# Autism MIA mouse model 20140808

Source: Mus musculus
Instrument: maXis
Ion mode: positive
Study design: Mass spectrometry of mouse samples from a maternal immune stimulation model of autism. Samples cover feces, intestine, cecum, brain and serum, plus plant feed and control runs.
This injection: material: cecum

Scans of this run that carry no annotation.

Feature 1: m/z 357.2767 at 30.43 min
357.2809 100
355.2641 54
355.1926 24
348.1357 22
337.2441 22
333.1703 25
325.1436 23
311.6615 26
309.2552 42
306.1502 23
305.2393 21
304.1183 21
300.1298 22
299.0697 22
297.1472 26
286.1756 28
281.1188 22
274.1480 21
270.1166 22
261.1805 27
243.2137 23
221.1559 22
206.1209 26
204.9407 21
195.1461 22
193.1207 31
190.0546 24
159.1203 35
152.9963 21
147.1182 25
135.1196 23
124.0356 29
123.0741 26
120.0945 21
105.0687 48
85.9047 23

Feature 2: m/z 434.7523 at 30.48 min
434.7555 100
433.2354 51
430.2285 37
427.2616 22
426.2635 43
425.7408 39
425.2443 21
424.4918 26
420.2756 21
417.2621 21
417.2281 23
415.3041 20
412.8355 21
412.7426 21
412.2297 21
407.7124 24
402.7649 21
402.2942 22
358.1653 20
344.1039 22
312.2343 20
302.0831 20
299.2580 45
271.0655 22
255.2137 21
253.2069 27
206.0498 21
184.8984 22
174.0392 21
165.0913 22
157.1016 21
150.1299 21
148.0081 25
131.0915 22
122.0990 20
78.8780 20

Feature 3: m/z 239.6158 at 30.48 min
237.9401 29
237.1586 40
227.1401 58
227.1131 55
223.1777 35
223.1302 42
211.9861 40
210.9720 45
203.1855 55
203.0863 49
201.1020 62
197.9870 31
197.0061 47
191.0677 55
188.0726 51
177.0531 46
176.9922 31
173.9919 58
167.1159 44
160.0286 49
154.9417 93
147.1168 39
140.0455 52
136.9317 100
134.9433 38
125.0432 65
123.1140 53
118.9295 39
107.0835 48
95.0856 40
60.9905 46

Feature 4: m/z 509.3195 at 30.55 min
509.3202 100
507.2515 62
503.2368 39
501.7970 41
495.8151 41
474.2617 39
465.3232 38
464.2515 41
461.7087 39
459.2054 36
453.1789 37
448.2230 38
439.2635 47
434.2892 41
422.6863 37
420.6896 39
418.7749 38
413.2900 78
413.2479 62
382.1755 37
354.2430 36
347.2235 46
343.6793 49
320.2393 37
266.1118 40
241.0601 44
207.0554 37
203.0605 41
199.0513 43
197.0142 37
179.0374 41
153.0307 41
124.1330 45
124.0643 40
118.0764 38
110.1044 36

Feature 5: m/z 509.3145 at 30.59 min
507.2754 99
499.7846 82
486.1543 79
474.3213 79
467.3102 82
467.2543 85
464.7861 79
458.2887 75
456.9488 78
424.1952 72
423.6917 72
420.6560 96
419.3032 88
398.1357 71
378.1891 91
375.6913 72
372.9867 71
370.1504 75
323.0523 75
317.2495 79
308.1009 74
306.2295 79
274.0518 76
271.9196 72
265.1660 78
261.1682 78
247.1454 100
241.1738 72
238.9525 76
209.9261 74
195.0288 81
142.0257 81
141.9765 91
136.0849 71
135.1193 74
121.1058 78

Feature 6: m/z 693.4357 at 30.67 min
693.4272 100
691.3779 22
690.3447 39
677.8203 25
665.2937 21
622.4112 22
621.4061 30
621.3417 21
614.4318 27
599.9387 27
591.9342 28
590.2856 21
574.2459 28
527.7354 26
507.8323 24
483.0838 22
466.2668 26
456.2908 33
448.7068 21
399.1248 21
398.2116 24
396.2182 21
388.0244 21
365.2622 21
364.2980 24
337.2108 25
310.2655 21
299.2619 21
287.0976 21
274.1575 24
245.2394 24
239.0942 26
211.0803 31
166.0888 22
155.0096 21
153.0945 22

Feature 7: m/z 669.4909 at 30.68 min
669.4933 100
666.3467 45
665.4449 46
653.4199 62
649.1826 32
641.3182 32
612.4887 36
608.9604 33
567.5727 34
534.3402 34
512.7842 34
511.3129 36
506.7727 41
497.3407 42
493.3665 37
454.1415 31
446.1134 33
426.2475 34
422.6752 32
402.1949 39
395.2822 35
361.1750 34
360.2158 46
341.2001 37
341.0863 31
328.2677 34
317.0598 36
315.2637 46
309.2308 32
301.1165 34
246.9966 34
243.2174 32
232.9944 31
188.0728 45
133.0890 31
94.9926 34

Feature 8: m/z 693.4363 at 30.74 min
693.4446 100
676.7231 50
673.8915 43
669.3875 40
665.2679 42
654.2207 34
627.1891 40
621.4097 40
586.1526 34
582.4804 48
563.2726 34
560.1998 35
550.3041 34
550.2295 37
546.2747 36
545.2872 36
535.2946 38
535.1152 37
520.7377 43
499.1985 34
482.2494 35
460.3817 34
445.2888 44
442.1600 36
441.2322 39
438.3258 34
425.1299 35
405.1577 41
391.2743 44
383.1086 34
355.0627 37
341.1217 34
323.0991 42
313.1336 35
197.1256 40
188.1103 34

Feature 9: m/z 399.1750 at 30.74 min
399.1760 100
397.3317 85
385.1780 49
385.0883 56
382.2567 47
381.1845 56
377.7913 58
375.1908 44
365.3044 54
364.6738 44
320.7515 44
316.2377 45
316.0644 48
313.1512 41
307.2223 45
303.2411 54
302.1790 47
298.0950 49
297.9116 60
285.1434 45
285.0858 46
278.1391 45
278.0861 45
256.0491 49
250.0865 45
244.1259 43
221.0875 41
172.1212 41
152.8166 49
149.1322 41
139.1031 41
136.0615 47
128.0176 42
125.0940 53
121.0660 45
105.0008 55

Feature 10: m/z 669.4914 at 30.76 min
669.4875 100
666.4666 42
666.3097 28
655.4065 28
650.2670 32
645.2759 28
635.3477 28
613.7272 30
607.1098 28
605.2999 28
590.6385 36
580.7638 34
570.7775 30
561.0475 33
532.3499 32
527.2331 32
523.2001 29
521.7094 34
517.8379 30
516.3276 31
513.2418 32
467.6978 30
405.3500 30
401.2450 30
393.1725 32
383.2294 36
353.2666 32
339.0420 53
331.3106 32
280.2756 30
233.1696 32
227.1554 32
174.9923 30
165.1344 28
149.1397 30
131.0934 28

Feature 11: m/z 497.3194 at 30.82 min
495.3907 51
495.3206 100
494.8022 52
494.6607 54
487.2238 51
481.3163 49
479.7473 50
471.2273 53
468.2290 52
457.3245 46
454.7979 49
454.2806 46
431.1856 50
428.8412 54
412.2618 48
405.1220 68
393.9109 47
386.6711 45
369.2111 55
356.1922 46
351.1514 45
337.2188 50
299.0888 49
247.1681 46
207.1758 46
201.0680 50
191.0271 92
187.1520 59
182.1185 49
172.9548 53
167.1184 53
157.1017 49
157.0616 48
133.1048 49
121.1078 47
111.0455 52

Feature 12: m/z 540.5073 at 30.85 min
538.5577 31
529.7663 28
521.2242 27
520.1825 31
517.8703 32
515.2717 31
513.6976 31
508.2768 34
499.8462 49
499.4927 44
498.3214 35
497.3357 100
497.3254 43
483.2245 32
476.4210 31
468.1372 31
457.2690 31
456.8056 28
429.4341 28
408.2864 30
369.3638 30
362.9184 27
340.2195 31
333.1305 28
305.0692 28
303.6920 30
288.1266 30
239.1868 38
215.1999 30
184.0771 29
174.0862 33
170.1535 58
165.1295 28
134.1046 27
133.1002 30
95.0855 27

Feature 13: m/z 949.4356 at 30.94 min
949.4454 100
939.5792 28
746.3893 21
706.3658 23
702.8189 25
672.2519 22
605.3038 21
599.4524 26
599.3842 21
585.7876 26
566.3260 21
501.3830 23
493.0814 97
474.3138 22
467.2254 24
454.2717 22
453.2848 21
453.2467 24
451.2803 22
440.2769 21
439.3555 27
434.2313 22
373.0713 22
353.0801 24
306.1363 21
303.2242 22
298.9425 32
289.0892 28
285.0867 24
255.2292 25
231.1430 22
203.0209 26
177.1216 23
170.9495 26
161.1371 22
99.0049 26

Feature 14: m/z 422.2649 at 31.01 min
417.1773 61
413.2552 49
398.8670 51
392.7432 54
391.0073 51
380.6571 49
377.1195 44
369.3903 50
366.1452 50
361.3099 68
355.2205 45
345.0372 46
342.6847 44
313.2079 63
309.0796 44
300.9743 45
298.1522 43
262.2143 47
248.0847 42
242.1202 53
228.9925 100
219.1763 48
202.1605 43
173.1387 51
165.0017 49
161.1413 78
161.0815 49
147.1141 46
145.0952 43
137.0575 94
135.1138 47
121.1077 45
117.0674 46
106.0222 43
95.0835 46
93.9815 42

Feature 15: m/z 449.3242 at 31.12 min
449.3271 100
447.3640 23
447.2756 24
437.9511 34
434.2720 24
432.2563 28
431.3200 53
431.2565 26
419.2791 28
406.1348 23
390.6962 28
387.3324 38
371.2609 26
368.1869 23
359.1734 25
345.1465 25
305.2076 24
302.1237 29
301.6814 28
297.2323 26
289.2254 35
271.2081 60
258.2236 25
253.1963 25
217.1583 25
213.0986 25
187.1025 23
184.0956 23
171.1208 24
161.1065 26
157.1011 26
149.1315 38
137.0609 26
126.0543 23
113.0680 28
111.0787 23

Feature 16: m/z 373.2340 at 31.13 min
373.2336 100
362.2016 36
362.1685 42
357.2808 28
357.1718 39
357.1305 32
355.2647 52
341.1991 30
338.2159 37
335.1074 28
329.2510 40
327.2299 31
326.2810 38
320.1582 40
312.1389 30
311.1525 36
278.0963 37
276.7252 37
254.2009 34
249.0910 38
231.0038 40
228.0006 37
205.1228 33
193.0128 34
187.1408 33
185.1360 33
175.1213 30
174.9845 35
165.1242 30
159.1140 30
136.9299 30
134.9393 29
133.1001 30
126.0701 33
122.1053 34
91.0571 35

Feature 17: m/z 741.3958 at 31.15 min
741.3965 100
739.5927 10
739.3913 16
738.8899 10
738.4833 10
671.0770 10
654.1963 12
628.3808 11
625.9159 11
589.1324 9
586.3124 13
578.7441 10
570.3223 10
566.2457 13
553.7014 11
521.7736 11
515.2986 11
509.3157 10
502.3452 10
501.8418 12
497.7787 12
497.2597 10
495.7754 10
484.3456 10
385.1605 18
337.2587 9
320.7128 12
308.9225 10
279.0954 11
269.1730 11
250.1121 11
233.1487 11
196.0999 12
190.0629 9
166.0942 9
70.8813 11

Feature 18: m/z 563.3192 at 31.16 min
561.4532 58
560.6808 48
548.5436 39
543.3115 68
535.8661 46
518.1915 53
516.3238 46
511.3521 49
507.2640 41
506.3080 45
502.2728 39
499.3097 44
489.6800 55
489.2877 39
487.0346 46
484.2258 46
479.2723 46
468.2748 40
449.2509 46
445.2404 45
400.6641 46
394.2185 43
362.0590 54
332.1766 42
318.1576 53
310.9598 47
264.2722 100
218.1561 51
200.0369 39
189.1046 52
165.0732 39
153.0209 39
136.1154 42
131.0640 39
121.1033 44
79.0635 50

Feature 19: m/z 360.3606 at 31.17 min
360.3599 100
357.0482 10
356.0757 14
350.1571 10
342.2512 16
340.3736 11
338.8968 9
334.1620 11
321.2581 10
319.1587 9
315.7470 9
297.2147 9
281.1689 12
277.0927 11
269.0818 11
268.2987 9
264.1403 9
246.0003 10
245.0313 10
241.0140 11
231.1371 11
227.1309 10
225.1693 12
221.1533 10
217.0680 12
199.1496 10
191.1027 9
187.1555 10
186.1359 11
183.0642 11
179.0083 9
173.1352 10
171.1186 10
171.0614 11
159.1342 10
143.0760 11

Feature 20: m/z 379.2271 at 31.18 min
377.2357 56
361.2461 49
354.6566 100
347.1460 50
342.0522 51
341.2877 51
323.1537 51
317.0243 54
311.7459 58
311.1417 52
311.0371 57
292.0892 64
290.9010 51
290.1859 71
289.1773 54
277.2715 63
274.1843 54
262.1533 58
254.0839 58
243.1239 61
222.1509 50
219.1412 50
208.1500 52
195.1238 49
187.1465 58
168.0940 49
161.1321 53
161.0160 59
155.0099 50
147.0202 50
143.0037 87
124.0733 50
119.0812 63
118.9142 54
107.0875 54
98.9852 61

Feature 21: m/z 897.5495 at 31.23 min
895.5827 8
895.4797 9
668.8790 7
611.7195 8
579.3993 8
532.3365 9
473.3657 7
463.2639 9
462.2582 37
462.1672 8
455.3487 9
441.2719 12
440.2804 9
439.1900 7
438.2929 7
438.1926 33
437.1913 100
435.9814 7
429.3431 7
420.2451 7
420.2140 9
419.2633 11
419.2145 12
405.1942 7
395.3285 7
370.1902 8
367.3141 7
365.1261 12
349.2755 6
339.1015 8
299.2600 16
262.1273 6
242.7300 9
151.0422 7
121.1077 7
101.8644 7

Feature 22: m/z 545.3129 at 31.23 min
543.3293 75
543.2739 62
523.8920 68
523.0822 65
520.7110 70
516.3054 93
514.3148 68
513.3367 78
507.2797 78
506.8160 60
505.3130 60
485.2281 100
485.1836 63
475.2711 70
467.1925 60
459.2746 64
459.2437 59
459.1329 60
449.2928 65
440.1974 68
417.3884 64
403.8304 74
403.7904 60
396.2301 72
381.3285 72
379.1843 63
375.7807 62
360.3884 63
263.1649 65
259.1738 69
231.1792 70
213.1569 60
184.1013 60
183.1447 78
173.1402 59
149.0984 62

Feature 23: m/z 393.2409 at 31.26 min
391.3537 39
386.2215 35
376.2168 37
375.2286 71
358.1951 39
357.2850 67
351.7328 39
351.2531 48
346.1538 36
305.1527 40
302.1014 59
301.1068 73
299.1020 36
296.1062 35
295.0328 36
292.1198 40
288.0929 37
283.1864 35
264.1403 35
249.1571 47
232.1055 45
231.0343 36
211.1183 64
199.1468 42
195.0694 51
183.0653 36
177.0568 64
155.0090 100
153.0505 38
147.0515 46
136.0667 48
121.0946 38
107.0535 39
107.0469 36
98.9819 60
73.9080 38

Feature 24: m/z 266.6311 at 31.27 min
256.1490 45
255.1730 47
253.1600 36
252.1088 77
248.1420 34
244.1022 40
243.7420 40
243.1149 40
242.1335 36
241.9911 35
241.1505 39
236.1008 57
234.1088 100
230.9987 34
228.9775 38
225.1013 44
224.1596 41
223.1426 38
221.1096 35
210.9728 96
203.1832 35
195.9418 39
194.9494 37
180.9348 40
174.9563 40
170.9163 38
169.0575 39
158.0354 40
154.9457 71
146.0674 47
136.9308 52
134.9445 37
119.0903 35

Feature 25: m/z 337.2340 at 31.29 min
337.2369 100
335.1688 28
327.6554 34
324.0374 27
317.1960 28
315.6847 27
315.2107 36
306.1803 30
298.1152 25
295.1699 32
293.1407 25
287.1626 26
286.6844 45
285.1646 34
284.0475 30
282.1906 31
276.9112 29
272.1111 26
247.1560 34
247.0934 28
231.0166 26
230.0686 26
222.0920 29
207.0416 30
201.1614 26
195.0714 32
190.1154 31
189.1734 26
175.1457 26
172.9488 28
133.1096 31
129.0077 36
128.1351 28
118.9209 31
109.0681 27
63.8846 35

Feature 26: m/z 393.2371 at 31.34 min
393.2428 59
390.7917 35
376.1785 34
370.7182 41
366.7129 33
358.8693 33
353.0432 32
317.1373 35
313.0746 33
305.2849 31
301.0403 38
299.0942 51
297.0844 33
289.1099 31
253.1974 34
239.2346 100
228.0070 43
217.0066 41
213.1573 33
210.9769 43
208.1215 31
206.1069 49
197.0452 33
195.0601 35
183.0778 32
167.0979 34
163.0994 41
158.9989 32
155.0118 82
149.0234 42
147.1192 34
133.1003 33
123.0390 33
111.1147 37
95.0894 37
92.0562 31

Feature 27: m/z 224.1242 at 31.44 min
221.0436 28
215.1160 42
214.1131 72
213.0872 40
212.1440 52
208.1056 100
200.9465 50
199.1057 42
199.0736 38
194.1859 24
192.1188 29
192.0912 22
191.0948 48
190.0917 49
188.9678 29
182.9590 26
182.0055 22
180.9447 40
180.8378 45
178.0808 44
166.9485 46
163.1118 33
153.0896 31
136.9284 46
123.0145 33
116.9748 50
115.9620 36
97.0969 27

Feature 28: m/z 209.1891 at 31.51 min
209.1889 100
207.1242 21
203.7895 5
191.1885 14
189.0500 20
184.1176 16
184.0474 14
182.9807 18
177.0635 5
167.1363 9
164.0275 18
161.0639 11
158.1599 12
154.0311 3
153.1981 4
153.1661 5
153.1257 36
135.1145 30
126.0970 16
125.0989 17
124.9719 16
123.1183 20
121.1012 10
119.0790 11
111.0831 14
109.9460 4
108.0961 14
107.0978 17
105.0703 25
97.0676 16
95.0835 12

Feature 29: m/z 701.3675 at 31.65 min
701.3723 100
698.9725 18
698.3365 28
696.9027 18
696.3989 20
677.7089 18
646.3220 20
634.5632 18
585.2501 20
561.5347 19
550.3016 24
548.3163 20
543.3537 18
539.2744 18
527.8880 20
480.2141 20
475.7928 19
463.2632 18
461.2585 18
459.2583 39
454.1711 20
429.3608 18
423.9926 19
356.1214 20
355.2439 17
325.2412 18
309.1888 18
280.1568 17
268.2740 18
254.0907 22
197.0426 21
188.1438 21
184.0675 17
166.1125 23
145.0980 20
116.0287 18

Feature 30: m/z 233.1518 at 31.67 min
215.0949 77
214.1219 91
213.1077 72
212.0871 77
210.9766 54
208.1012 86
202.1181 88
200.1272 61
199.0626 54
194.1472 100
194.0198 97
193.0019 61
192.9411 79
191.1006 84
188.0970 26
187.0730 54
186.0952 93
185.9840 63
184.9576 77
183.8964 65
182.0807 79
176.1386 53
172.0275 89
158.9511 54
152.9963 74
151.0765 42
149.0135 58
147.0780 72
135.0549 72
127.0164 68
109.1032 72
104.9969 74
